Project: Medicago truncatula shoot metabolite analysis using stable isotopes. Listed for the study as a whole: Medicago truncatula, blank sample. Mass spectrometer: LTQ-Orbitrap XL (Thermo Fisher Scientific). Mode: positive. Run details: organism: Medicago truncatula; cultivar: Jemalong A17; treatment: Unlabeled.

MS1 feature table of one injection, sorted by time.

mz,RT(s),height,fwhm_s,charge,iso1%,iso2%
389.218,1272,4.9e5,11,1,20,-
352.161,1272,2.1e5,9,-,-,-
414.198,1272,1.9e5,11,-,-,-
351.156,1272,1.7e5,13,-,-,-
434.276,1272,1.7e5,11,1,23,-
472.203,1272,1.6e5,9,-,-,-
556.240,1272,1.5e5,9,-,-,-
658.235,1274,6.6e5,9,1,32,-
145.123,1274,6.0e5,7,1,11,-
535.146,1274,2.7e5,11,1,22,-
623.198,1274,2.0e5,11,1,34,-
663.191,1274,1.4e5,9,-,-,-
329.158,1276,6.5e5,11,1,15,-
127.112,1276,1.4e5,8,-,-,-
349.140,1278,3.0e5,18,-,-,-
654.298,1278,1.6e5,10,-,-,-
323.088,1278,1.2e5,8,-,-,-
363.156,1280,7.5e5,8,1,22,-
201.558,1280,6.4e5,11,2,15,-
305.124,1280,5.4e5,9,1,13,-
667.243,1280,4.9e5,9,1,30,-
380.182,1280,4.3e5,8,1,19,-
231.050,1280,3.8e5,9,1,12,-
342.108,1280,3.5e5,9,2,35,-
408.214,1280,3.5e5,10,1,20,-
683.208,1280,2.2e5,9,-,-,-
361.081,1280,2.0e5,11,1,18,-
645.262,1280,1.9e5,9,-,-,-
407.087,1280,1.9e5,11,1,15,-
287.113,1280,1.8e5,9,-,-,-
385.138,1280,1.7e5,10,-,-,-
671.267,1280,1.3e5,8,-,-,-
367.098,1280,1.3e5,13,1,16,-
503.171,1280,1.3e5,8,-,-,-
726.336,1282,5.6e5,7,1,39,-
698.304,1282,4.8e5,9,1,40,-
703.260,1282,4.4e5,9,1,35,6
387.202,1282,3.7e5,9,1,19,-
699.289,1282,3.1e5,11,1,35,-
380.629,1282,2.9e5,9,2,41,-
1025.387,1282,2.1e5,7,1,45,-
521.180,1282,2.1e5,7,2,54,-
681.780,1282,2.0e5,7,-,-,-
190.050,1282,1.8e5,11,2,17,-
127.039,1282,1.7e5,13,-,-,-
1020.432,1282,1.6e5,7,-,-,-
225.149,1282,1.6e5,20,-,-,-
432.260,1282,1.2e5,11,-,-,-
610.272,1283,1.8e5,27,1,28,-
698.288,1285,3.0e5,30,-,-,-
569.322,1285,2.0e5,8,2,52,-
658.235,1287,7.4e5,10,1,31,-
624.287,1287,5.2e5,10,1,30,-
623.198,1287,3.1e5,10,1,30,-
352.161,1287,3.0e5,12,1,14,-
663.191,1287,1.8e5,8,1,32,-
550.250,1287,1.3e5,10,-,-,-
593.188,1287,1.2e5,8,-,-,-
462.161,1289,6.9e5,11,1,21,-
145.123,1289,6.4e5,11,-,-,-
329.158,1289,4.9e5,11,1,16,-
492.172,1289,4.6e5,11,1,21,-
324.202,1289,4.4e5,11,-,-,-
493.135,1289,3.2e5,11,-,-,-
467.117,1289,3.2e5,9,-,-,-
454.229,1289,3.0e5,18,1,22,-
360.129,1289,1.6e5,11,-,-,-
490.193,1289,1.6e5,9,-,-,-
520.203,1289,1.2e5,9,-,-,-
427.124,1289,1.2e5,11,-,-,-
503.119,1292,2.3e5,11,-,-,-
497.127,1292,1.7e5,11,-,-,-
175.148,1292,1.6e5,11,-,-,-
218.103,1292,1.5e5,11,-,-,-
279.171,1294,4.4e5,9,1,18,-
508.240,1294,4.3e5,9,1,26,-
351.119,1294,2.6e5,9,-,-,-
326.181,1294,1.9e5,11,-,-,-
553.204,1294,1.5e5,9,-,-,-
530.214,1294,1.4e5,15,-,-,-
290.197,1294,1.2e5,20,1,20,-
495.185,1296,4.3e5,9,1,25,-
518.261,1296,3.7e5,9,1,20,-
378.140,1296,3.3e5,9,-,-,-
207.138,1296,2.9e5,9,1,14,-
455.192,1296,2.3e5,9,-,-,-
256.078,1296,1.4e5,9,-,-,-
437.203,1298,2.7e5,12,1,22,-
381.176,1298,1.3e5,8,-,-,-
425.190,1298,1.3e5,10,-,-,-
303.134,1298,1.2e5,8,-,-,-
360.214,1298,1.2e5,8,-,-,-
407.182,1300,8.0e5,10,1,30,-
713.304,1300,5.0e5,11,1,38,8
696.309,1300,4.1e5,7,1,32,-
679.282,1300,3.9e5,9,1,32,-
387.202,1300,3.1e5,9,-,-,-
452.214,1300,2.3e5,7,-,-,-
410.203,1300,2.3e5,9,-,-,-
452.240,1300,1.6e5,7,-,-,-
